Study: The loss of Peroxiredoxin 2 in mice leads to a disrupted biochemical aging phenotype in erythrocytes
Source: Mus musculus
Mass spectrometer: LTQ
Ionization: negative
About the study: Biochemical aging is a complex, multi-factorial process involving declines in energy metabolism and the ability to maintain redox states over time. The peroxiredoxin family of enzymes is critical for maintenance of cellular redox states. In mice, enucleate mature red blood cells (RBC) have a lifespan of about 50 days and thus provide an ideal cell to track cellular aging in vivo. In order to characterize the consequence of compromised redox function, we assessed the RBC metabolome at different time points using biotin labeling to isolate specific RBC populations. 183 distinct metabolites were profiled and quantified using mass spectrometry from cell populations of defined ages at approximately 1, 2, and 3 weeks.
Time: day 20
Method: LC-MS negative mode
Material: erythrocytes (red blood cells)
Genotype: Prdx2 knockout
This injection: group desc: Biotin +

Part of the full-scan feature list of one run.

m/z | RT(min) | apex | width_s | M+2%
471.6 | 6.35 | 2.0e3 | 3 | -
430.8 | 6.35 | 1.5e3 | 4 | -
784.5 | 6.35 | 1.4e3 | 3 | -
260.0 | 6.35 | 4.5e3 | 2 | -
398.9 | 6.35 | 4.3e3 | 6 | -
585.5 | 6.35 | 3.2e3 | 3 | -
454.9 | 6.35 | 2.9e3 | 3 | -
420.5 | 6.35 | 2.6e3 | 5 | -
368.4 | 6.35 | 2.4e3 | 2 | -
476.4 | 6.35 | 2.3e3 | 5 | -
612.9 | 6.35 | 2.0e3 | 4 | -
344.1 | 6.35 | 2.0e3 | 4 | -
594.4 | 6.35 | 1.9e3 | 3 | -
681.6 | 6.35 | 1.7e3 | 3 | -
286.4 | 6.36 | 6.6e3 | 5 | -
303.1 | 6.36 | 4.0e3 | 3 | -
310.2 | 6.36 | 3.6e3 | 3 | -
263.1 | 6.36 | 3.6e3 | 2 | -
414.5 | 6.36 | 2.7e3 | 7 | -
396.8 | 6.36 | 2.0e3 | 3 | -
405.9 | 6.36 | 1.6e3 | 5 | -
865.8 | 6.36 | 1.5e3 | 3 | -
780.9 | 6.36 | 1.4e3 | 3 | -
515.9 | 6.36 | 1.3e3 | 2 | -
483.4 | 6.36 | 1.3e3 | 6 | -
329.7 | 6.37 | 4.0e3 | 4 | -
352.8 | 6.37 | 3.0e3 | 4 | -
394.9 | 6.37 | 2.9e3 | 3 | -
343.8 | 6.37 | 2.8e3 | 7 | -
586.3 | 6.37 | 2.5e3 | 4 | -
588.6 | 6.37 | 2.2e3 | 3 | -
824.5 | 6.37 | 2.1e3 | 3 | -
476.8 | 6.37 | 1.9e3 | 5 | -
487.7 | 6.37 | 1.9e3 | 3 | -
264.0 | 6.37 | 1.9e3 | 5 | -
390.9 | 6.37 | 1.8e3 | 3 | -
491.3 | 6.37 | 1.7e3 | 5 | -
447.6 | 6.37 | 1.4e3 | 7 | -
252.5 | 6.37 | 1.0e4 | 15 | -
251.0 | 6.37 | 6.4e3 | 6 | -
313.6 | 6.37 | 4.7e3 | 4 | -
354.5 | 6.37 | 3.0e3 | 5 | -
274.9 | 6.37 | 2.9e3 | 8 | -
460.8 | 6.37 | 2.9e3 | 3 | -
517.6 | 6.37 | 2.3e3 | 3 | -
498.8 | 6.37 | 2.2e3 | 3 | -
875.7 | 6.37 | 2.1e3 | 3 | -
479.9 | 6.37 | 2.1e3 | 5 | -
406.7 | 6.37 | 1.9e3 | 4 | -
445.6 | 6.37 | 1.9e3 | 3 | -
428.4 | 6.37 | 1.9e3 | 3 | -
703.0 | 6.37 | 1.8e3 | 3 | -
630.6 | 6.37 | 1.8e3 | 3 | -
541.6 | 6.37 | 1.7e3 | 5 | -
300.4 | 6.38 | 7.2e3 | 7 | -
315.3 | 6.38 | 4.4e3 | 13 | -
400.2 | 6.38 | 4.2e3 | 4 | -
217.1 | 6.38 | 3.6e3 | 12 | -
341.0 | 6.38 | 2.9e3 | 2 | -
224.2 | 6.38 | 2.9e3 | 10 | -
441.5 | 6.38 | 2.5e3 | 4 | -
576.0 | 6.38 | 2.3e3 | 2 | -
451.4 | 6.38 | 2.3e3 | 4 | -
380.7 | 6.38 | 2.1e3 | 5 | -
414.9 | 6.38 | 2.0e3 | 6 | -
608.4 | 6.38 | 1.9e3 | 6 | -
411.7 | 6.38 | 1.8e3 | 2 | -
470.5 | 6.38 | 1.8e3 | 3 | -
531.6 | 6.38 | 1.6e3 | 5 | -
509.8 | 6.38 | 1.6e3 | 4 | -
356.7 | 6.39 | 5.5e3 | 7 | -
274.2 | 6.39 | 3.2e3 | 8 | -
643.6 | 6.39 | 2.2e3 | 3 | -
347.0 | 6.39 | 1.9e3 | 4 | -
369.1 | 6.39 | 1.7e3 | 2 | -
397.2 | 6.39 | 1.6e3 | 2 | -
497.8 | 6.39 | 1.4e3 | 7 | -
708.5 | 6.39 | 1.3e3 | 3 | -
429.0 | 6.40 | 2.7e3 | 4 | -
389.6 | 6.40 | 2.3e3 | 3 | -
658.7 | 6.40 | 1.9e3 | 4 | -
401.8 | 6.40 | 1.8e3 | 5 | -
436.8 | 6.40 | 1.7e3 | 4 | -
358.0 | 6.40 | 1.7e3 | 4 | -
342.1 | 6.40 | 1.6e3 | 3 | -
567.6 | 6.40 | 1.4e3 | 2 | -
329.3 | 6.40 | 5.6e3 | 2 | -
474.9 | 6.40 | 3.0e3 | 3 | -
368.6 | 6.40 | 2.9e3 | 2 | -
456.9 | 6.40 | 2.5e3 | 3 | -
521.5 | 6.40 | 2.2e3 | 6 | -
407.6 | 6.40 | 1.9e3 | 3 | -
437.6 | 6.40 | 1.9e3 | 5 | -
486.6 | 6.40 | 1.8e3 | 3 | -
844.1 | 6.40 | 1.8e3 | 3 | -
621.0 | 6.40 | 1.7e3 | 3 | -
642.0 | 6.40 | 1.4e3 | 3 | -
370.2 | 6.40 | 1.4e3 | 3 | -
106.3 | 6.41 | 1.2e4 | 6 | -
302.6 | 6.41 | 3.6e3 | 7 | -
